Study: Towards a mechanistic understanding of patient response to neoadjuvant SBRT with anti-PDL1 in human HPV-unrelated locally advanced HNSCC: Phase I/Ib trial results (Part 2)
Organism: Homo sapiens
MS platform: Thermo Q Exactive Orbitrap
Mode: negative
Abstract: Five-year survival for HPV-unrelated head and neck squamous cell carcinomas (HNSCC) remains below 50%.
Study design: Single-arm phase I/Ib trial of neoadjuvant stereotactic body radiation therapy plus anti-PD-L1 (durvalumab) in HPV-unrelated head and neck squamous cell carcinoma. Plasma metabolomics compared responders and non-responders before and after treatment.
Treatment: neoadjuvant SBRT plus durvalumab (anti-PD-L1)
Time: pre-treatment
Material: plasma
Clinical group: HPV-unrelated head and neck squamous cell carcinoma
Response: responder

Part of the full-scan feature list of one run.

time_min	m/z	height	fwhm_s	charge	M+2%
2.18	98.035	2.3e5	15	-	-
2.18	96.008	2.2e5	16	-	-
2.18	227.068	2.2e5	22	-	-
2.18	114.008	2.1e5	4	-	-
2.19	131.011	2.3e5	23	-	-
2.20	169.015	2.0e5	18	-	-
2.21	171.138	2.2e5	1	-	-
2.22	128.012	3.8e5	5	-	-
2.22	183.041	3.2e5	21	-	-
2.25	148.050	3.8e5	29	-	-
2.25	68.013	3.1e5	24	-	-
2.25	376.297	3.1e5	51	-	-
2.28	141.019	1.9e6	21	1	3
2.28	143.035	1.5e6	22	1	8
2.28	159.030	1.4e6	22	-	-
2.28	144.019	8.3e5	18	1	-
2.28	182.046	8.1e5	21	1	8
2.28	158.046	8.0e5	22	1	27
2.28	142.015	7.9e5	22	1	-
2.28	173.046	6.7e5	22	1	-
2.28	168.030	6.6e5	21	-	-
2.28	171.030	4.6e5	21	-	-
2.28	160.025	4.4e5	18	-	-
2.28	169.051	4.3e5	21	-	-
2.28	196.062	4.1e5	21	-	-
2.28	142.040	4.0e5	25	1	24
2.28	158.035	4.0e5	18	-	-
2.28	198.041	4.0e5	22	-	-
2.28	144.030	3.9e5	21	-	-
2.28	157.014	3.6e5	22	-	-
2.28	167.035	3.5e5	21	-	-
2.28	166.015	3.3e5	21	-	-
2.28	158.010	3.1e5	18	-	-
2.28	140.024	3.1e5	22	-	-
2.28	183.030	2.7e5	18	-	-
2.28	180.031	2.7e5	18	-	-
2.28	194.046	2.6e5	16	-	-
2.28	169.038	2.6e5	21	-	-
2.28	185.046	2.5e5	22	-	-
2.28	154.027	2.4e5	10	-	-
2.28	171.041	2.2e5	21	-	-
2.28	225.052	2.1e5	19	-	-
2.28	212.057	2.1e5	18	-	-
2.28	207.042	2.0e5	19	-	-
2.28	221.058	2.0e5	16	-	-
2.28	146.035	6.4e5	22	-	-
2.28	130.027	5.7e5	21	-	-
2.28	144.043	5.1e5	22	-	-
2.28	213.052	3.3e5	18	-	-
2.28	132.030	3.2e5	22	-	-
2.29	116.024	1.9e6	21	-	-
2.29	104.024	1.2e6	17	1	-
2.29	91.029	8.6e5	27	-	-
2.29	103.016	7.0e5	4	-	-
2.29	89.013	6.4e5	16	-	-
2.29	107.024	6.3e5	18	-	-
2.29	95.024	6.3e5	19	-	-
2.29	124.050	4.9e5	32	-	-
2.29	195.042	3.0e5	22	-	-
2.29	175.061	2.4e5	25	-	-
2.29	105.032	2.3e5	15	-	-
2.29	79.016	2.2e5	16	-	-
2.32	103.016	5.1e5	10	-	-
2.32	128.012	3.4e5	12	-	-
2.32	154.027	2.1e5	8	-	-
2.33	209.057	3.1e5	22	-	-
2.33	199.037	2.2e5	22	-	-
2.40	199.170	4.9e5	2	-	-
2.40	375.293	1.2e6	51	-	-
2.40	389.309	6.0e5	36	1	-
2.53	277.217	1.9e6	2	1	-
2.56	327.233	6.6e5	2	-	-
2.66	303.233	6.8e5	1	1	-
2.67	227.201	1.7e6	2	1	-
2.71	253.217	2.1e6	2	1	-
2.77	134.893	3.3e5	3	-	-
2.77	609.528	2.4e5	2	1	-
2.77	279.233	1.3e7	2	1	2
2.77	559.473	2.4e5	2	-	-
2.77	325.238	2.1e5	2	-	-
2.86	241.217	2.5e5	2	-	-
2.91	267.233	2.2e5	2	-	-
2.95	103.016	3.6e5	4	-	-
3.06	103.016	5.4e5	6	-	-
3.09	255.232	1.2e7	2	1	1
3.09	301.238	3.1e5	2	1	-
3.09	511.472	3.1e5	1	1	-
3.09	585.528	2.4e5	2	1	-
3.12	134.893	2.8e5	3	-	-
3.13	281.248	1.9e7	2	1	2
3.13	103.016	4.4e5	3	-	-
3.13	611.544	2.8e5	2	1	-
3.14	563.504	6.5e5	2	1	-
3.14	327.254	4.8e5	2	1	-
3.15	65.997	5.3e5	46	-	-
3.18	107.011	5.2e5	50	-	-
3.19	94.003	5.2e5	51	-	-
3.20	103.016	6.1e5	5	-	-
3.22	130.040	1.5e6	51	-	-
3.22	144.019	7.0e5	51	-	-
3.22	158.035	3.8e5	49	-	-
3.22	144.055	3.7e5	55	-	-
3.22	133.998	2.9e5	50	-	-
3.22	175.025	2.9e5	49	-	-
3.22	154.027	2.3e5	8	-	-
3.22	131.011	2.3e5	45	-	-
3.22	212.057	2.2e5	49	-	-
3.24	98.011	4.1e5	45	-	-
3.25	114.008	2.1e5	3	-	-
3.26	154.027	2.1e5	2	-	-
3.28	103.016	5.8e5	2	-	-
3.28	154.027	2.1e5	1	-	-
3.29	131.035	4.9e6	51	1	-
3.29	116.024	1.8e6	50	-	-
3.29	141.019	1.8e6	46	1	3
3.29	117.019	1.6e6	51	-	-
3.29	170.046	1.5e6	49	-	-
3.29	155.035	1.1e6	49	1	-
3.29	156.030	9.8e5	49	-	-
3.29	142.015	7.7e5	49	1	-
3.29	182.046	7.7e5	49	-	-
3.29	184.062	6.7e5	51	-	-
3.29	168.030	6.5e5	49	-	-
3.29	89.013	6.3e5	46	-	-
3.29	102.008	6.1e5	45	-	-
3.29	130.027	5.9e5	49	-	-
3.29	198.041	4.1e5	38	-	-
3.29	196.062	4.0e5	49	-	-
3.29	169.051	3.9e5	49	-	-
3.29	128.012	3.6e5	49	-	-
3.29	184.026	3.6e5	49	-	-
3.29	195.042	3.5e5	46	-	-
3.29	167.035	3.5e5	49	-	-
3.29	183.041	3.3e5	49	-	-
3.29	209.057	3.3e5	49	-	-
3.29	166.015	3.2e5	38	-	-
3.29	211.073	3.0e5	49	-	-
3.29	169.038	3.0e5	49	-	-
3.29	140.024	2.8e5	46	-	-
3.29	180.031	2.8e5	46	-	-
3.29	183.030	2.7e5	49	-	-
3.29	194.046	2.4e5	45	-	-
3.29	207.042	2.2e5	38	-	-
3.29	223.073	2.2e5	49	-	-
3.29	225.052	2.1e5	38	-	-
3.29	199.037	2.0e5	49	-	-
3.30	80.000	4.9e5	46	-	-
3.30	121.027	4.4e5	49	-	-
3.34	144.043	5.7e5	49	-	-
3.34	197.057	4.7e5	49	1	-
3.34	154.027	2.4e5	4	-	-
3.34	103.016	6.4e5	3	-	-
3.36	93.008	1.8e6	46	-	-
3.37	103.016	5.2e5	1	-	-
3.41	107.043	1.1e6	43	-	-
3.41	132.055	9.0e5	55	-	-
3.41	186.078	4.4e5	48	-	-
3.43	157.051	1.5e6	52	1	-
3.44	159.066	6.4e5	55	-	-
3.44	171.067	5.7e5	55	-	-
3.44	142.040	4.2e5	49	-	-
3.44	225.089	2.7e5	48	-	-
3.44	160.062	2.4e5	46	-	-
3.45	103.016	5.9e5	6	-	-
3.50	103.016	5.5e5	2	-	-
3.50	98.023	3.1e5	43	-	-
3.50	181.051	2.2e5	48	-	-
3.52	90.008	3.9e6	51	1	-
3.54	172.062	8.4e5	49	-	-
3.54	103.016	5.0e5	2	-	-
3.54	198.078	3.3e5	52	-	-
3.54	185.057	2.3e5	49	-	-
3.64	213.089	3.1e5	48	-	-
3.64	163.061	3.0e5	55	-	-
3.64	106.040	2.1e7	43	-	-
3.64	83.024	4.0e6	51	1	-
3.64	145.051	2.4e6	51	-	-
3.64	107.035	2.1e6	43	-	-
3.64	118.040	1.1e6	53	-	-
3.64	133.051	1.1e6	55	-	-
3.64	120.055	8.1e5	55	-	-
3.64	121.051	6.8e5	52	-	-
3.64	103.016	5.3e5	6	-	-
3.64	147.066	5.0e5	52	-	-
3.67	103.016	5.5e5	4	-	-
3.67	154.027	2.2e5	13	-	-
3.71	283.264	5.8e6	3	1	2
3.76	309.280	3.9e5	3	1	-
3.76	128.034	3.4e5	2	-	-
3.76	554.302	2.4e5	2	1	27
3.77	564.331	1.8e6	2	1	6
3.77	578.346	8.3e5	2	1	6
3.77	172.957	3.5e5	7	-	-
3.77	140.985	2.9e5	36	-	-
3.77	804.576	2.8e5	3	1	13
3.77	102.955	2.6e5	1	-	-
3.77	116.927	1.0e7	15	-	-
3.77	112.984	1.6e6	1	-	-
3.77	141.016	1.3e6	2	1	-
3.77	117.927	1.2e6	16	1	-
3.77	158.938	1.0e6	2	-	-
3.77	121.028	8.2e5	3	1	-
3.77	100.932	6.6e5	2	-	-
3.77	115.919	4.4e5	2	-	-
3.77	114.933	4.2e5	15	-	-
3.77	144.922	3.3e5	2	-	-
3.77	187.097	3.0e5	2	1	-
3.77	255.233	2.3e5	13	-	-
3.77	830.592	2.2e5	3	1	-
3.78	194.905	3.0e6	1	-	-
3.78	202.987	4.4e5	2	-	-
3.78	195.905	4.3e5	1	1	44
3.78	272.883	3.7e5	1	-	-
3.78	188.971	3.3e5	2	-	-
3.78	217.002	3.1e5	2	-	-
3.78	274.879	2.9e5	1	-	-
3.78	72.992	2.2e5	3	-	-
3.79	126.904	2.5e7	3	-	-
3.79	312.823	1.2e7	3	1	-
3.79	196.901	1.2e6	1	-	-
3.79	118.923	6.3e5	2	-	-
3.79	276.874	4.9e5	1	-	-
3.79	123.901	4.6e5	3	-	-
3.79	135.893	2.2e5	1	-	-
3.79	298.807	1.7e6	3	1	-
3.79	155.001	3.4e5	8	-	-
3.80	122.968	9.7e5	3	-	-
3.81	96.959	8.4e5	5	-	-
3.81	568.362	2.7e5	6	1	6
3.82	96.975	2.5e5	4	-	-
3.82	176.948	2.1e5	4	-	-
3.82	348.000	2.1e5	17	-	-
3.84	198.896	6.1e5	4	-	-
3.84	98.970	4.1e5	6	-	-
3.85	103.002	6.3e5	9	1	-
3.86	88.987	2.8e5	8	-	-
3.86	162.892	9.3e5	26	-	-
3.86	160.892	6.7e5	23	-	-
3.86	111.007	2.1e5	13	1	-
3.87	191.019	7.6e6	13	1	1
3.87	159.893	6.0e5	23	-	-
3.87	156.894	5.5e5	23	-	-
3.87	164.894	3.5e5	23	-	-
3.87	158.892	3.5e5	8	-	-
3.87	161.893	3.5e5	23	-	-
3.87	239.077	3.2e5	14	-	-
3.88	114.935	5.6e5	9	-	-
3.88	116.933	2.9e5	9	-	-
3.89	96.968	5.3e5	20	-	-
3.91	65.013	1.4e6	24	-	-
3.92	134.893	9.0e6	13	-	-
3.92	135.893	9.7e5	14	1	35
3.92	294.831	4.7e5	8	-	-
3.92	132.899	4.6e5	13	-	-
3.93	136.890	3.0e6	13	-	-
3.96	216.853	6.5e5	11	-	-
3.98	94.979	1.3e6	31	-	-
4.00	92.024	9.3e5	32	-	-
4.01	91.029	1.1e6	28	-	-
4.01	82.028	9.2e5	28	1	-
4.01	158.892	3.2e5	7	-	-
4.05	194.905	1.2e6	20	-	-
4.07	158.892	2.7e5	17	-	-
4.10	112.984	1.6e6	12	1	1
4.10	127.000	5.4e5	10	1	-
4.10	84.989	2.9e5	10	-	-
4.11	162.967	2.1e5	14	-	-
4.15	109.039	8.0e5	24	1	-
4.21	86.023	2.2e5	36	-	-
4.51	100.998	2.6e5	4	-	-
